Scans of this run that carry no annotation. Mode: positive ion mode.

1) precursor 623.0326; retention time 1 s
# ++++ (70-100%)
540.0061, 623.0328
# +++ (30-70%)
477.9876, 558.0143
# ++ (10-30%)
331.9537, 393.9704, 413.9782, 415.9730, 455.9893, 475.9925, 541.0076
# + (0-10%)
125.9982, 269.9340, 287.9487, 289.9435, 290.9304, 291.9396, 309.9545, 329.9565, 351.9611, 352.9460, 353.9538, 391.9783, 395.9666, 457.9871, 478.9802, 559.0242

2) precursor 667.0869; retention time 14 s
# ++++ (70-100%)
622.0270
# ++ (10-30%)
226.9523, 623.0364
# + (0-10%)
158.9673, 288.9218, 362.9171, 477.9835, 540.0062

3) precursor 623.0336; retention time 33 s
# ++++ (70-100%)
540.0077, 623.0322
# +++ (30-70%)
477.9896, 558.0160
# ++ (10-30%)
331.9568, 351.9623, 393.9681, 413.9791, 415.9733, 455.9895, 475.9953
# + (0-10%)
125.9967, 204.9743, 287.9476, 289.9451, 290.9251, 291.9401, 329.9552, 333.9485, 349.9679, 352.9481, 353.9532, 373.9599, 395.9680, 457.9848, 478.9743, 541.0103, 559.0220

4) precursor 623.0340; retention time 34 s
# ++++ (70-100%)
540.0067, 623.0317
# +++ (30-70%)
477.9901, 558.0178
# ++ (10-30%)
331.9542, 393.9709, 413.9771, 415.9734, 455.9854, 475.9931
# + (0-10%)
204.9795, 269.9361, 274.9322, 287.9448, 289.9424, 290.9300, 291.9412, 311.9502, 329.9593, 333.9519, 351.9583, 352.9478, 353.9592, 373.9655, 391.9740, 395.9650, 457.9841, 478.9846, 541.0038, 559.0239

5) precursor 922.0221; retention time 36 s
# ++++ (70-100%)
922.0172
# ++ (10-30%)
301.1356

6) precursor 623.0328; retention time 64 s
# ++++ (70-100%)
540.0057, 623.0314
# +++ (30-70%)
477.9887, 558.0159
# ++ (10-30%)
331.9546, 393.9724, 413.9767, 415.9753, 455.9849, 475.9926, 541.0089
# + (0-10%)
125.9963, 245.9368, 247.9315, 267.9439, 269.9362, 274.9328, 287.9481, 289.9460, 290.9241, 291.9378, 292.9273, 309.9435, 329.9602, 333.9485, 349.9652, 351.9607, 353.9544, 371.9698, 373.9660, 391.9822, 395.9634, 457.9820, 478.9906, 494.0025, 559.0183

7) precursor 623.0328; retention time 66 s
# ++++ (70-100%)
540.0059, 623.0337
# +++ (30-70%)
477.9901, 558.0176
# ++ (10-30%)
289.9445, 331.9534, 351.9581, 393.9702, 413.9775, 415.9697, 455.9852, 475.9944, 541.0100
# + (0-10%)
125.9968, 168.0072, 248.9829, 269.9383, 274.9336, 287.9511, 290.0025, 290.9309, 291.9374, 309.9509, 311.9480, 329.9573, 333.9496, 352.9478, 353.9559, 371.9655, 373.9664, 391.9712, 395.9624, 416.9621, 457.9854, 478.9811, 559.0211

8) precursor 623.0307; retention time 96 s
# ++++ (70-100%)
540.0049, 623.0302
# +++ (30-70%)
477.9875, 558.0144
# ++ (10-30%)
331.9539, 351.9594, 393.9706, 413.9755, 415.9739, 455.9883, 475.9929, 541.0140
# + (0-10%)
125.9944, 247.9325, 269.9398, 287.9454, 289.9440, 290.9302, 291.9399, 309.9506, 329.9601, 333.9514, 353.9529, 371.9686, 373.9579, 395.9633, 411.9826, 416.9716, 457.9803, 478.9822, 559.0172

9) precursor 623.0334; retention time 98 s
# ++++ (70-100%)
540.0062, 623.0317
# +++ (30-70%)
477.9901, 558.0155
# ++ (10-30%)
331.9585, 393.9709, 413.9786, 415.9695, 455.9852, 475.9930, 541.0052
# + (0-10%)
125.9973, 245.9354, 269.9408, 274.9325, 287.9477, 289.9426, 290.9297, 291.9346, 329.9570, 333.9539, 351.9625, 353.9520, 373.9596, 391.9750, 457.9826, 478.9839, 559.0238

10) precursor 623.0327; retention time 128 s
# ++++ (70-100%)
540.0062, 623.0328
# +++ (30-70%)
477.9888, 558.0205
# ++ (10-30%)
331.9548, 393.9731, 413.9770, 415.9722, 455.9881, 475.9944, 541.0106
# + (0-10%)
125.9959, 269.9393, 287.9528, 289.9418, 291.9402, 333.9502, 351.9633, 352.9500, 353.9590, 371.9689, 373.9634, 391.9780, 395.9660, 411.9845, 457.9854, 478.9822, 559.0215

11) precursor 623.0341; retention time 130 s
# ++++ (70-100%)
540.0066, 623.0306
# +++ (30-70%)
477.9913, 558.0172
# ++ (10-30%)
331.9547, 393.9690, 413.9767, 415.9726, 455.9892, 475.9915, 541.0091
# + (0-10%)
125.9979, 274.9338, 287.9523, 289.9460, 290.9290, 291.9404, 309.9534, 329.9553, 333.9479, 349.9654, 351.9609, 353.9572, 354.9388, 373.9619, 395.9661, 411.9803, 457.9821, 476.9969, 478.9871, 559.0211

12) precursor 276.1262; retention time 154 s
# ++++ (70-100%)
204.0473
# +++ (30-70%)
108.0503, 124.0917
# ++ (10-30%)
156.0152, 186.0397, 213.1182
# + (0-10%)
110.0676, 122.0769, 124.0620, 127.1191, 133.0891, 142.0788, 155.9853, 179.0414, 179.0989, 186.0120, 196.0921, 198.0882, 203.9780, 215.1266, 233.1306

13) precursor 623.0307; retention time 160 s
# ++++ (70-100%)
540.0063, 623.0328
# +++ (30-70%)
477.9909, 558.0214
# ++ (10-30%)
331.9540, 351.9622, 393.9714, 413.9794, 415.9738, 455.9906, 475.9915, 541.0084
# + (0-10%)
248.9827, 287.9442, 289.9449, 290.9278, 291.9415, 311.9438, 349.9645, 353.9547, 373.9582, 395.9684, 414.9621, 416.9560, 457.9877, 476.9981, 478.9857, 559.0194

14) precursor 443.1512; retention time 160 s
# ++++ (70-100%)
147.1209, 193.1254
# ++ (10-30%)
126.0269, 165.1330, 175.1115, 194.1234, 290.1458, 318.1408
# + (0-10%)
105.0577, 105.0757, 106.0807, 107.0778, 109.0905, 121.1082, 124.0929, 124.1239, 133.1111, 136.1179, 145.0987, 147.0710, 148.1172, 149.1049, 149.1347, 151.0922, 151.1173, 165.1042, 166.1354, 176.0327, 181.1312, 208.0596, 216.1474, 300.1213, 359.2468, 387.0694

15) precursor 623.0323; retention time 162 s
# ++++ (70-100%)
540.0073, 623.0315
# +++ (30-70%)
477.9896, 558.0179
# ++ (10-30%)
331.9543, 351.9599, 393.9702, 413.9766, 415.9704, 455.9868, 475.9932, 541.0070
# + (0-10%)
269.9344, 287.9476, 289.9424, 290.9304, 291.9394, 311.9488, 333.9511, 349.9633, 352.9443, 353.9586, 354.9414, 373.9627, 391.9821, 395.9672, 411.9775, 456.9958, 457.9873, 478.9856, 559.0234

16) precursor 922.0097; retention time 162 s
# ++++ (70-100%)
922.0079
# +++ (30-70%)
301.0708
# ++ (10-30%)
303.0731
# + (0-10%)
301.1173, 301.1448, 302.0265, 302.0752, 303.0434, 544.8954, 569.2025

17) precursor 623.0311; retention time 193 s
# ++++ (70-100%)
540.0067, 623.0315
# +++ (30-70%)
477.9875, 558.0165
# ++ (10-30%)
331.9547, 393.9729, 413.9767, 415.9743, 455.9883, 475.9942, 541.0110
# + (0-10%)
125.9956, 248.9811, 269.9374, 274.9349, 287.9465, 289.9442, 290.9309, 291.9345, 292.9291, 311.9465, 329.9572, 333.9498, 349.9627, 351.9632, 353.9531, 373.9603, 391.9715, 395.9614, 411.9758, 416.9539, 457.9825, 478.9881, 559.0189

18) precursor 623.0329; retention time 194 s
# ++++ (70-100%)
540.0067, 623.0319
# +++ (30-70%)
477.9889, 558.0180
# ++ (10-30%)
331.9538, 393.9717, 413.9745, 415.9734, 455.9846, 475.9953, 541.0007
# + (0-10%)
125.9948, 204.9784, 247.9391, 269.9392, 274.9353, 287.9505, 289.9419, 290.9307, 291.9456, 329.9556, 336.9507, 351.9592, 352.9442, 353.9545, 371.9722, 373.9595, 391.9744, 395.9646, 411.9779, 457.9793, 478.9904, 494.0010, 539.8804, 559.0224, 602.0282

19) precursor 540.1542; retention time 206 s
# ++++ (70-100%)
197.0834
# ++ (10-30%)
197.0543, 198.0843, 277.0383
# + (0-10%)
151.8362, 154.0733, 196.9933, 199.0958, 206.1558, 270.1577, 278.0356, 336.9729

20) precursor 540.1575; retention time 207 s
# ++++ (70-100%)
197.0842
# ++ (10-30%)
154.0665, 198.0854
# + (0-10%)
95.0849, 159.0758, 169.0883, 170.0948, 189.0314, 196.0795, 197.1233, 277.0402, 488.2029, 537.1801

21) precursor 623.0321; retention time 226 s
# ++++ (70-100%)
540.0067, 623.0338
# +++ (30-70%)
477.9890, 558.0156
# ++ (10-30%)
331.9501, 393.9700, 413.9767, 415.9695, 455.9883, 475.9934, 541.0089
# + (0-10%)
125.9960, 204.9749, 245.9345, 247.9351, 269.9374, 289.9445, 291.9397, 329.9590, 333.9488, 351.9603, 353.9546, 373.9666, 395.9658, 411.9846, 416.9702, 457.9811, 478.9783, 559.0247, 602.0285

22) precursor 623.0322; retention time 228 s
# ++++ (70-100%)
540.0059, 623.0305
# +++ (30-70%)
477.9889, 558.0162
# ++ (10-30%)
331.9552, 393.9701, 413.9761, 415.9736, 455.9855, 475.9929, 541.0085
# + (0-10%)
245.9399, 247.9315, 269.9382, 287.9482, 289.9457, 290.9303, 291.9386, 311.9496, 329.9554, 333.9468, 351.9587, 352.9480, 353.9567, 373.9671, 395.9682, 411.9816, 457.9882, 478.9873, 559.0185

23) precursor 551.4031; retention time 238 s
# ++++ (70-100%)
148.0064, 534.2224
# +++ (30-70%)
145.0998, 145.1403, 335.2389, 353.2507, 397.3091, 536.2196
# ++ (10-30%)
146.1449, 161.1565, 173.1343, 197.1229, 201.1469, 213.1469, 227.1339, 229.1594, 337.2402, 354.2538, 358.1089, 393.2325, 397.1819, 398.2969, 411.2432, 412.2442, 428.2303, 429.2561, 460.2541, 473.3155, 479.3492, 480.3648, 516.2175, 518.2614, 519.2054, 532.1970, 534.1259, 535.1207

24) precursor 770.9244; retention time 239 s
# ++++ (70-100%)
496.2712
# +++ (30-70%)
478.2607, 497.2757, 514.2820
# ++ (10-30%)
335.2363, 353.2493, 460.2520, 479.2648, 515.2847
# + (0-10%)
317.2262, 336.2431, 354.2433, 371.2595, 378.1723, 461.2528, 462.2542, 480.2625, 498.2727, 499.2772, 516.2850

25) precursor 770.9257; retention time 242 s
# ++++ (70-100%)
462.2656
# +++ (30-70%)
480.2761, 496.2706
# ++ (10-30%)
335.2343, 337.2508, 460.2433, 463.2679, 478.2600, 479.2495, 481.2740, 497.2773, 498.2762, 514.2839
# + (0-10%)
126.0270, 208.0486, 208.0702, 227.1461, 267.1324, 286.1151, 301.1299, 314.1906, 336.2521, 353.2291, 461.2660, 462.1647, 464.2584, 478.2169, 479.3024, 482.2819, 496.2042, 497.2061, 514.2140, 515.2358, 515.2844, 516.2726, 536.2625

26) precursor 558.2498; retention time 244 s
# ++++ (70-100%)
558.2443
# ++ (10-30%)
197.1380, 319.2392, 337.2443, 400.1744, 522.2331, 556.2368
# + (0-10%)
95.0751, 121.0951, 135.1214, 148.0120, 161.1581, 178.0193, 201.1692, 203.0483, 209.1306, 211.1420, 276.1429, 281.1767, 301.2695, 319.2157, 338.1022, 338.2528, 460.2588, 475.3009, 477.3250, 480.3688, 484.2059, 520.2255, 522.1678, 523.2305, 524.2490, 540.2513, 554.2484, 556.0390, 556.1843

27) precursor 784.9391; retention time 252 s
# ++++ (70-100%)
462.2669, 538.2798
# +++ (30-70%)
480.2785, 539.2849
# ++ (10-30%)
337.2517, 413.2649, 463.2703, 481.2798, 498.2875, 520.2717, 540.2811
# + (0-10%)
319.2431, 338.2560, 395.2574, 464.2642, 480.1848, 482.2790, 484.2456, 499.2904, 502.2612, 503.2633, 516.2980, 517.3056, 521.2689, 522.2736, 539.1685, 541.2791

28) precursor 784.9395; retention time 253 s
# ++++ (70-100%)
462.2651, 538.2798
# +++ (30-70%)
480.2759, 539.2832
# ++ (10-30%)
337.2524, 463.2681, 498.2862, 520.2692, 540.2820
# + (0-10%)
319.2401, 338.2574, 395.2477, 413.2645, 414.2675, 462.1480, 464.2686, 465.2759, 481.2777, 482.2762, 484.2529, 499.2945, 500.2940, 502.2557, 503.2619, 516.2989, 517.3024, 521.2748, 522.2732, 538.1498

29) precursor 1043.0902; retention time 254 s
# ++++ (70-100%)
538.2824
# +++ (30-70%)
462.2664, 480.2760, 498.2859, 516.2986, 539.2831, 1031.5975
# ++ (10-30%)
463.2686, 481.2790, 499.2928, 517.3021, 1032.6033, 1033.5852
# + (0-10%)
337.2541, 413.2670, 464.2675, 480.1853, 481.1912, 482.2731, 500.2890, 518.2903, 520.2711, 521.2624, 540.2802, 1013.5823, 1031.3792, 1034.6082, 1035.5842

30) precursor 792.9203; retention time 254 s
# ++++ (70-100%)
462.2661
# +++ (30-70%)
463.2699, 480.2745
# ++ (10-30%)
337.2551, 498.2902, 500.2171, 538.2802
# + (0-10%)
208.0654, 319.2144, 319.2435, 338.2607, 339.2625, 413.2495, 464.2551, 465.2633, 480.1930, 481.2843, 482.2556, 482.2957, 499.2657, 499.2904, 501.2225, 502.2441, 516.2938, 517.3061, 518.2117, 520.2654, 536.2286, 538.1617, 539.2905, 540.2812, 554.2390, 560.2557, 561.2745

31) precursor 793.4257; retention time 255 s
# ++++ (70-100%)
462.2656
# +++ (30-70%)
463.2673, 480.2774
# ++ (10-30%)
337.2535, 481.2792, 498.2863, 538.2805
# + (0-10%)
208.0677, 319.2430, 338.2583, 413.2601, 464.2646, 465.2621, 482.2753, 499.2920, 500.2159, 500.2781, 501.2270, 502.2145, 503.2608, 516.2969, 517.3052, 518.2200, 520.2400, 520.2747, 539.2878, 554.2520, 560.2653

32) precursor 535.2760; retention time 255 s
# ++++ (70-100%)
462.2662
# +++ (30-70%)
148.0081, 337.2524, 463.2724, 484.2479, 502.2610
# ++ (10-30%)
208.0645, 338.2584, 395.2524, 413.2618, 415.3202, 464.2715, 500.2145, 518.2195, 520.2598
# + (0-10%)
126.0265, 145.1358, 199.1476, 209.1363, 213.1622, 227.1466, 227.1821, 319.2443, 320.2485, 359.2375, 397.3118, 416.3247, 433.3265, 465.2646, 480.2677, 481.3804, 484.1542, 485.2535, 501.2018, 502.1900, 521.2894

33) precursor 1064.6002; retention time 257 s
# ++++ (70-100%)
462.2660
# +++ (30-70%)
480.2741, 498.2914
# ++ (10-30%)
337.2557, 463.2684, 481.2801, 516.3000, 538.2787
# + (0-10%)
319.2406, 338.2588, 464.2748, 480.1721, 482.2846, 499.2919, 500.2082, 500.2953, 517.2871, 517.3086, 520.2628, 539.2844, 540.2756, 560.2661, 984.6047, 984.6564

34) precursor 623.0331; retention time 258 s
# ++++ (70-100%)
540.0057, 623.0312
# +++ (30-70%)
477.9894, 558.0158
# ++ (10-30%)
331.9549, 393.9709, 413.9755, 415.9715, 455.9876, 475.9933, 541.0078
# + (0-10%)
125.9955, 269.9391, 287.9494, 289.9438, 290.9261, 291.9410, 309.9503, 311.9470, 329.9580, 333.9475, 349.9647, 351.9597, 352.9415, 353.9582, 373.9659, 391.9732, 395.9686, 456.9889, 457.9848, 478.9859, 559.0183

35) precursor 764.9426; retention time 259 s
# ++++ (70-100%)
462.2655
# +++ (30-70%)
480.2761
# ++ (10-30%)
337.2510, 463.2702, 481.2792, 498.2883, 516.3002
# + (0-10%)
126.0280, 319.2389, 337.1947, 338.2561, 464.2674, 465.2622, 482.2793, 499.2936, 500.2787, 517.3043, 520.2745, 521.2691

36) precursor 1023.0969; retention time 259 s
# ++++ (70-100%)
462.2661, 480.2751, 498.2880
# +++ (30-70%)
516.2991
# ++ (10-30%)
463.2655, 481.2800, 498.2071, 499.2946, 517.3022, 520.2673, 538.2872, 1013.5718
# + (0-10%)
337.2319, 462.1012, 462.1667, 464.2729, 480.1540, 482.2690, 483.2717, 500.2511, 500.2925, 501.2895, 516.1929, 518.2415, 518.3003, 521.2772, 522.2733, 523.2585, 539.2902, 622.0334, 995.6103, 1013.3293, 1014.5053, 1014.5873, 1015.5782, 1016.5936

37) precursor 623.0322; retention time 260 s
# ++++ (70-100%)
540.0052, 623.0320
# +++ (30-70%)
477.9883, 558.0167
# ++ (10-30%)
331.9539, 351.9621, 393.9692, 413.9759, 415.9734, 455.9873, 475.9939, 541.0105
# + (0-10%)
125.9958, 245.9393, 247.9337, 267.9408, 269.9374, 287.9516, 289.9435, 290.9306, 291.9399, 311.9477, 329.9547, 333.9490, 349.9639, 352.9459, 353.9569, 373.9636, 395.9660, 411.9844, 416.9615, 457.9828, 478.9888, 559.0216

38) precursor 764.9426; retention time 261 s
# ++++ (70-100%)
462.2642
# +++ (30-70%)
463.2690, 480.2754
# ++ (10-30%)
337.2527, 481.2775, 498.2884, 499.2915, 520.2690
# + (0-10%)
126.0251, 319.2416, 338.2571, 462.1569, 464.2647, 465.2429, 482.2767, 500.3112, 516.2954, 517.2947, 521.2791, 538.2875

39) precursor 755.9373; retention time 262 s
# ++++ (70-100%)
480.2747
# +++ (30-70%)
462.2685, 498.2859
# ++ (10-30%)
126.0271, 337.2556, 463.2726, 481.2809, 482.2750, 520.2678
# + (0-10%)
148.0075, 199.1510, 208.0681, 227.1358, 241.2031, 288.1276, 319.2393, 320.2392, 338.2549, 355.2612, 356.2688, 464.2705, 480.1486, 483.2580, 496.2632, 498.2325, 499.2845, 500.2228, 500.2828, 516.2653, 516.2987, 521.2797

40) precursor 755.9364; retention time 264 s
# ++++ (70-100%)
462.2655, 480.2785
# ++ (10-30%)
126.0249, 337.2468, 463.2695, 481.2793, 498.2855, 520.2700
# + (0-10%)
147.1224, 227.1413, 355.2542, 462.1964, 464.2285, 464.2719, 481.2003, 482.2165, 482.2800, 483.2820, 499.2801, 503.2697, 516.2985, 521.2801, 522.2260, 522.2637

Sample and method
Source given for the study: animalia
Mass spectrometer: maXis
Preparation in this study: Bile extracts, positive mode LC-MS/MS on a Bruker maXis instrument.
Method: positive mode LC-MS/MS, maXis
Material: bile
Project: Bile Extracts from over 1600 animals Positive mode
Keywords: Bile Acids, Animals, Bile Salts
MassIVE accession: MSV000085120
